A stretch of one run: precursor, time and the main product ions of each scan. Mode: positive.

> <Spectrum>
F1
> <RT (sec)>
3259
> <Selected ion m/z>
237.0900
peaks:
116.9693/1000; 134.9800/123; 152.9908/33; 195.0383/617; 237.0863/32

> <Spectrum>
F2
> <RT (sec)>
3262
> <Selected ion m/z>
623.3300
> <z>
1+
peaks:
147.1187/67; 148.1218/31; 245.0003/44; 321.0325/20; 377.0961/44; 378.0991/51
433.1592/202; 434.1623/352; 435.1649/148; 623.3245/1000

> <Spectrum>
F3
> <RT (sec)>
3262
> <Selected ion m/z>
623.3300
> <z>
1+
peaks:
378.1152/110; 417.1993/389; 433.1817/586; 434.1824/971; 435.1761/222; 510.2633/210
511.2455/180; 566.3401/292; 567.3147/507; 623.3317/1000

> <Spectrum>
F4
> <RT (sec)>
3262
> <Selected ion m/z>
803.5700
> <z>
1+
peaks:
111.9339/52; 141.8481/58; 219.1769/1000; 220.1802/750; 221.1841/132; 434.4836/55
509.1842/79; 556.0768/54; 694.2499/58; 725.8146/52

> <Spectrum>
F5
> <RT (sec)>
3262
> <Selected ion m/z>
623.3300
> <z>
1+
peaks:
377.1206/120; 378.1311/94; 417.1961/390; 433.1940/661; 434.2016/1000; 435.1838/232
510.2338/248; 511.2373/221; 566.3276/344; 567.3018/424

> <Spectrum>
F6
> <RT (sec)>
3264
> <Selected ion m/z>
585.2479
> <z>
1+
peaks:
211.1754/264; 340.0230/179; 566.4279/39; 567.5791/195; 568.2700/1000

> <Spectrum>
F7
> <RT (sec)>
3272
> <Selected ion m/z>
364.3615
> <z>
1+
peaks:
100.0648/1000; 247.2097/50; 252.2838/27; 265.2713/43; 294.2694/31; 308.2545/30
319.3452/63; 329.2983/89; 346.2163/127; 347.2782/307

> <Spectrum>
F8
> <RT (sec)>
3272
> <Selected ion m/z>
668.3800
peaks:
280.1209/22; 335.1808/26; 336.1843/44; 337.1865/33; 510.1948/99; 511.1970/148
566.2578/61; 567.2601/168; 622.3209/125; 623.3241/1000

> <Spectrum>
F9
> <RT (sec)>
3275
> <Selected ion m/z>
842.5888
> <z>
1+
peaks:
568.6023/260; 585.7351/278; 623.4326/254; 624.4407/505; 783.7230/337; 786.5488/545
787.3551/1000; 807.7814/344; 824.8191/682; 825.5760/819

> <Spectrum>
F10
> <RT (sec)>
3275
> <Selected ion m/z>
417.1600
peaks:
117.0113/427; 147.0223/90; 147.1186/34; 165.0331/109; 229.0052/75; 305.0370/41
331.0895/48; 361.1006/247; 387.1530/69; 417.1636/1000

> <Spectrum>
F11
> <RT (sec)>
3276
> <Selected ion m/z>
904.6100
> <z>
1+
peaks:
577.6054/50; 603.5048/386; 604.6465/358; 605.6339/1000; 607.9523/50; 631.5354/122
633.6185/140; 819.4160/57; 886.5759/188; 887.8308/571

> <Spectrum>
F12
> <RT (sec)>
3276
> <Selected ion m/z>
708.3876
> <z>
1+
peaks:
184.0753/633; 223.0538/154; 227.2020/221; 279.1181/155; 433.1578/169; 439.2063/206
495.2714/1000; 509.1891/263; 551.3337/554; 621.3144/546

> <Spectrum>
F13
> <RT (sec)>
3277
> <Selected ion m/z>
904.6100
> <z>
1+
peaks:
553.3546/83; 603.6761/433; 604.6638/209; 605.7272/1000; 621.4524/84; 624.6049/51
633.7189/237; 869.9176/47; 886.6765/103; 887.9415/264

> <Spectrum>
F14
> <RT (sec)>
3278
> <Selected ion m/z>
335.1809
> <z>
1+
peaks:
205.1149/49; 213.2597/94; 215.2470/56; 223.0485/224; 243.1830/448; 271.2369/409
277.2334/118; 279.1497/1000; 281.1144/73; 317.3312/153

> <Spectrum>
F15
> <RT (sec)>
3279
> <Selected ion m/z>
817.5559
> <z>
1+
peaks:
116.9698/185; 163.1136/516; 166.9958/71; 184.0756/624; 195.0384/254; 196.0416/91
219.1767/1000; 470.2356/82; 576.2777/80; 661.4845/68

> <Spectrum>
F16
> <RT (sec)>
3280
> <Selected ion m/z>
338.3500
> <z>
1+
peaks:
153.1762/31; 198.2509/33; 212.2080/38; 240.2496/66; 247.2646/35; 267.2344/66
268.3353/54; 285.2884/205; 303.3290/542; 321.3739/1000

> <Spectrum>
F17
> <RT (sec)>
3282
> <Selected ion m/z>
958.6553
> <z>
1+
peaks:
565.4093/366; 621.5604/891; 659.7415/322; 661.6702/510; 687.7670/1000; 702.0131/316
896.7437/295; 902.6057/322; 940.7341/787; 941.9915/758

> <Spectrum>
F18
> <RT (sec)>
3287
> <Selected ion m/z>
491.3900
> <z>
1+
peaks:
403.0725/162; 419.4878/83; 431.3713/48; 435.3171/76; 446.4283/51; 449.5050/82
455.3488/66; 463.5056/69; 473.5481/1000; 474.5280/149

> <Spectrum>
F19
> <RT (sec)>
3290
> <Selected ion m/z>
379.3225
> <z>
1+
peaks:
277.3179/51; 281.3081/55; 311.2388/423; 323.2279/49; 333.3696/83; 343.3641/193
351.4212/49; 360.4039/58; 361.3742/1000; 362.3438/88

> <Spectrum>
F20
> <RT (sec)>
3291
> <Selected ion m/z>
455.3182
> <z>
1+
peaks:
223.1969/39; 315.1880/214; 323.2797/83; 329.2379/194; 383.4552/57; 395.3705/45
398.0212/145; 399.1512/378; 437.4489/1000; 438.5285/48

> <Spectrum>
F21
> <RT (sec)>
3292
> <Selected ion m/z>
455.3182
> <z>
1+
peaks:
225.1526/42; 315.1912/270; 323.1973/92; 329.1956/274; 383.4388/76; 395.4025/47
398.1639/149; 399.1199/473; 437.4052/1000; 438.4638/59

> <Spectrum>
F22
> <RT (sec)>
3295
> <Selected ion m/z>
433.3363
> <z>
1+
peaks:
85.1092/544; 99.0806/225; 127.0827/897; 141.0778/771; 148.9927/121; 275.1393/1000
289.0870/979; 293.2084/609; 307.1848/482; 377.1236/439

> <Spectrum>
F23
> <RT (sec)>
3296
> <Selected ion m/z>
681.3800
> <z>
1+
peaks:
423.3421/561; 575.1716/45; 621.3517/105; 622.3298/1000; 623.4363/44; 625.4181/99
628.3288/52; 646.2000/135; 663.6265/119; 672.8680/64

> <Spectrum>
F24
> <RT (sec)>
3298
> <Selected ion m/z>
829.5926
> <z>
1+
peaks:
203.2077/65; 219.0878/1000; 573.5289/41; 643.4238/36; 769.6155/32; 770.6670/29
771.6438/32; 773.2548/108; 811.6967/73; 812.5980/32

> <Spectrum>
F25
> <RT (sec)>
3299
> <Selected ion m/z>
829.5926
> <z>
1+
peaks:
203.1598/105; 219.0959/1000; 573.6974/79; 717.5496/38; 769.5450/58; 770.8048/31
773.6230/96; 810.4873/35; 811.6388/79; 812.5426/62

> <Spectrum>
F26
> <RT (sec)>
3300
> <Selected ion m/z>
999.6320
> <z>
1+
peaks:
265.2955/507; 309.1629/515; 621.4512/502; 702.4979/1000; 839.6259/645; 852.6123/586
909.6984/473; 917.6018/496; 942.6403/653; 981.9427/644

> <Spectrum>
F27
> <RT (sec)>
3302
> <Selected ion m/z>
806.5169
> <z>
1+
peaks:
152.0083/60; 184.0754/148; 195.0381/7; 219.1766/46; 241.1590/42; 370.1778/219
588.3474/152; 806.5163/1000

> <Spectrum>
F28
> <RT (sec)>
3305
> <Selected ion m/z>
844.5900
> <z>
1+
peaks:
182.1212/268; 264.2725/229; 283.3506/197; 625.4393/200; 626.3982/222; 788.4717/1000
809.7229/285; 826.0706/403; 826.6987/925; 827.5658/263

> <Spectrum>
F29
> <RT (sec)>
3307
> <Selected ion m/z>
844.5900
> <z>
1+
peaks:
547.4855/215; 573.7161/223; 626.4752/231; 771.6095/289; 785.6271/259; 788.4904/901
789.6061/226; 809.5621/250; 826.7646/1000; 827.7379/346

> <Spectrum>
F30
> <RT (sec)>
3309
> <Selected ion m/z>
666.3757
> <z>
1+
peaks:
215.1451/30; 223.0539/30; 271.2085/72; 279.1175/77; 335.1807/105; 433.1588/44
453.1270/75; 509.1908/382; 565.2542/157; 621.3170/1000

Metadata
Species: Mus musculus
Acquired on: LTQ Orbitrap Velos
Preparation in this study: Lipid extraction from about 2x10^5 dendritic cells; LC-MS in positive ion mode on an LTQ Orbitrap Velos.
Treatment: mock inoculum
Method: lipidomics, positive mode, LTQ Orbitrap Velos
Material: dendritic cells
Time: 24 h
Study: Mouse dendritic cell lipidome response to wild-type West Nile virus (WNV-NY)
